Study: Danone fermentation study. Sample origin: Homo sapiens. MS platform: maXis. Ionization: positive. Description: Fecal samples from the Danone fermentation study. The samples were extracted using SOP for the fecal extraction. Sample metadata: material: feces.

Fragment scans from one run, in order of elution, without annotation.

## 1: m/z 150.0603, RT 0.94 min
74.9509 7
77.0353 10
97.9894 7
98.9775 7
105.0327 100
107.0376 9
113.9656 10
116.0333 12
122.0220 9
125.0369 10
129.9918 7
132.0016 15
150.0630 83

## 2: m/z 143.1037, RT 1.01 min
83.0484 4
83.0851 3
85.0633 22
86.0662 2
97.0997 12
97.9681 3
107.0836 19
119.0467 1
125.0949 59
126.0985 6
131.9723 2
143.1062 100

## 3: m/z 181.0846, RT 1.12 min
97.9664 12
105.0799 11
109.1017 7
113.9568 10
120.0364 8
123.0743 6
124.0426 10
139.9553 7
157.9556 5
157.9864 11
159.9670 9
161.9639 5
165.0891 5
168.9715 7
173.0498 5
175.9771 7
179.0644 7
181.0827 100

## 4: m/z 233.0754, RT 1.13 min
105.0357 9
114.0912 4
124.9653 5
136.0736 4
160.0023 3
172.0775 5
179.0031 5
179.0224 4
179.0669 4
181.0342 3
188.1207 3
191.0271 4
192.0322 4
197.0126 10
209.0690 5
210.9695 5
214.0887 4
233.0778 100

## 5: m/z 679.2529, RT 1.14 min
128.9509 3
149.0585 2
157.9998 3
163.0746 3
186.8806 3
281.1056 3
333.0674 3
337.1035 39
338.1082 13
351.1108 3
365.0526 2
365.1349 100
366.1392 20
367.1418 3
483.5764 3
562.1219 3
598.0870 3
610.0013 3

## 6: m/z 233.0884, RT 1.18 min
105.0297 29
119.0499 19
151.0763 16
161.0087 22
162.9962 19
165.0871 22
178.9991 23
186.9372 19
197.1035 24
207.1106 16
209.0673 100
215.0305 15
215.1040 35
215.1680 29
216.0638 21

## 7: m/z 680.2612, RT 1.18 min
319.3582 2
334.9565 3
337.1041 61
338.1062 13
339.1254 3
365.1368 100
365.8771 2
366.1401 17
427.8793 3
445.1282 3
459.8472 2
459.9925 3
462.8233 3
472.7744 3
488.9916 4
548.9897 4
561.7758 3
637.3505 3

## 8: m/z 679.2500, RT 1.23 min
186.0699 3
231.0785 3
269.0422 3
315.0788 2
325.9620 2
337.1036 48
337.2162 3
364.9329 2
365.0760 4
365.1356 100
366.1365 12
407.0137 3
484.9539 2
506.6191 3
524.7366 2
565.5768 3
587.1671 2
589.0199 3

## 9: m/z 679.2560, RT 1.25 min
267.0404 3
326.9267 2
337.0622 7
337.1039 44
338.1039 9
344.2293 3
365.0740 4
365.1368 100
366.0490 2
366.1417 19
367.1440 5
434.9330 3
442.9153 2
467.1436 2
472.9100 2
527.5896 3

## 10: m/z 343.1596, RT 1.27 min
81.0365 3
105.0324 18
106.0371 3
123.0419 2
123.0833 2
147.0701 3
149.0433 2
149.0577 4
163.0747 100
164.0787 16
200.9347 2
215.0170 5
219.1035 3
249.0424 3
255.0599 3
285.0135 3
334.0135 3
339.9867 3

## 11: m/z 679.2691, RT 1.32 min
147.0535 3
244.0982 3
245.1239 4
337.0500 4
337.0994 39
338.1139 7
339.1134 8
365.0315 2
365.1353 100
366.1372 24
367.1437 8
458.8578 3
468.9942 2
482.5093 3
524.1602 3
544.2072 3
572.1576 3
598.7713 2

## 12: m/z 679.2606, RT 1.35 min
165.0848 2
167.0328 3
183.0959 2
275.1101 4
290.8777 3
337.1044 50
338.1060 6
365.0929 5
365.1362 100
365.2259 2
366.1421 18
367.1394 11
371.1360 3
396.3468 2
445.1367 3
525.0341 2
595.0831 3
637.2885 2

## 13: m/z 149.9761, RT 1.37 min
80.9922 7
105.0337 72
106.0348 17
117.0408 7
122.0170 9
123.0806 5
128.0249 7
132.9960 11
139.0285 9
149.9768 100

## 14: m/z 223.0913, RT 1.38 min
95.0471 5
97.9675 5
99.0458 9
109.0270 9
111.9811 6
152.0056 5
164.0594 10
172.9968 9
189.1310 7
195.9583 7
203.0585 6
205.0882 6
207.1378 6
216.9758 6
223.0922 100

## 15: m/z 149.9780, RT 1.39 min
95.0796 11
105.0331 90
106.0283 8
126.0479 13
128.0221 8
131.9662 6
132.0073 14
133.9648 9
149.9764 100

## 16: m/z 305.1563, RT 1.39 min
105.0316 8
111.1199 7
125.0888 7
151.9943 7
178.9930 7
180.1114 7
192.8784 7
199.1720 11
204.1235 7
212.9214 8
226.1142 10
227.1999 8
239.0396 7
253.0564 7
256.1525 7
280.9303 7
303.0800 6
305.1548 100

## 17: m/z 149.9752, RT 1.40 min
105.0328 59
106.0360 11
106.9735 9
112.0254 10
120.9512 9
128.0163 5
131.9936 4
135.1009 5
149.9762 100

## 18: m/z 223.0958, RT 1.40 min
81.0351 6
95.0476 7
105.0331 6
165.0540 9
165.1310 6
177.9499 4
182.9649 7
199.0592 6
205.1925 6
205.9305 10
207.1538 8
216.9647 7
219.0293 5
223.0930 100

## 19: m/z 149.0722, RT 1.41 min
84.9588 6
102.9677 7
105.0322 100
106.0351 20
115.0070 9
122.0230 6
124.9767 11
127.0072 6
134.9497 7
144.9848 6

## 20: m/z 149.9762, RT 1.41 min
93.0438 4
95.0446 5
99.0792 6
105.0320 59
106.0369 17
126.0467 5
126.9734 5
127.0715 5
128.0147 7
133.0592 4
138.0408 6
147.0582 4
149.9754 100

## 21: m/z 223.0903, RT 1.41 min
99.0800 38
100.9589 33
105.0312 100
124.0338 38
149.0971 43
154.9399 36
157.0571 35
157.9847 48
192.0839 26
205.0142 28
207.1424 43

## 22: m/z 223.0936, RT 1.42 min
97.9713 6
122.0200 6
136.9289 6
154.9476 6
156.0367 3
172.0476 6
172.9513 4
179.0007 5
181.0407 4
182.9719 4
195.0180 5
195.0445 5
206.0828 6
216.9773 6
218.0772 6
223.0921 100

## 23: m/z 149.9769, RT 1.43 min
80.9941 5
84.9592 7
105.0349 42
106.0399 6
118.0449 5
119.0606 4
122.0174 6
126.9701 6
127.9735 6
131.0774 5
134.9521 6
143.0370 8
149.9765 100

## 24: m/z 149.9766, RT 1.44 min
79.0513 2
88.0155 5
99.0009 2
104.9535 2
105.0324 46
106.0358 8
107.0519 4
108.9750 3
115.0047 3
122.0047 2
122.0233 3
131.9978 3
132.0872 3
132.9479 2
134.9546 2
138.0394 3
149.9776 100

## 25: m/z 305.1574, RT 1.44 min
89.0228 4
105.0321 11
111.0429 6
119.0469 9
121.0995 4
137.0638 7
149.0484 5
182.0900 5
239.0180 12
240.0386 5
258.0904 5
263.9064 7
275.0609 6
282.9775 5
287.0764 6
291.9969 5
303.0927 6
305.1536 100

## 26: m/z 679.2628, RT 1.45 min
290.7847 4
316.1253 3
325.2653 3
337.1053 37
338.1102 12
365.0812 4
365.1355 100
366.1400 20
367.1027 3
367.1378 6
392.8708 2
443.7493 2
476.9510 2
490.1382 2
548.8712 2
561.9639 3

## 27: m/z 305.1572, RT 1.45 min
105.0295 8
119.0446 7
145.0852 6
148.9876 6
167.0729 7
195.0524 7
209.0641 6
211.9748 6
239.0310 7
240.0064 6
245.0843 8
247.0427 5
267.1766 6
273.0648 5
283.0264 8
303.0863 5
303.1284 11
305.1553 100

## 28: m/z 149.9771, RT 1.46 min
82.0092 5
89.0602 4
95.0484 3
104.0081 2
105.0336 34
106.0381 6
114.0041 3
118.0231 4
120.0412 3
121.0290 4
126.0459 3
126.1574 4
127.9723 6
128.0041 5
131.9999 4
147.0466 5
147.9615 3
149.9772 100

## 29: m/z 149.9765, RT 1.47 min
77.0374 8
89.0236 4
105.0326 36
115.0101 3
120.9534 5
126.9483 4
128.0166 4
131.9720 3
149.9758 100

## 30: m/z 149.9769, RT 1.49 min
105.0324 48
106.0045 3
106.0394 4
107.0677 3
118.9267 2
122.0155 6
128.0167 6
130.0450 3
138.9857 3
140.0756 5
147.0008 3
149.9767 100
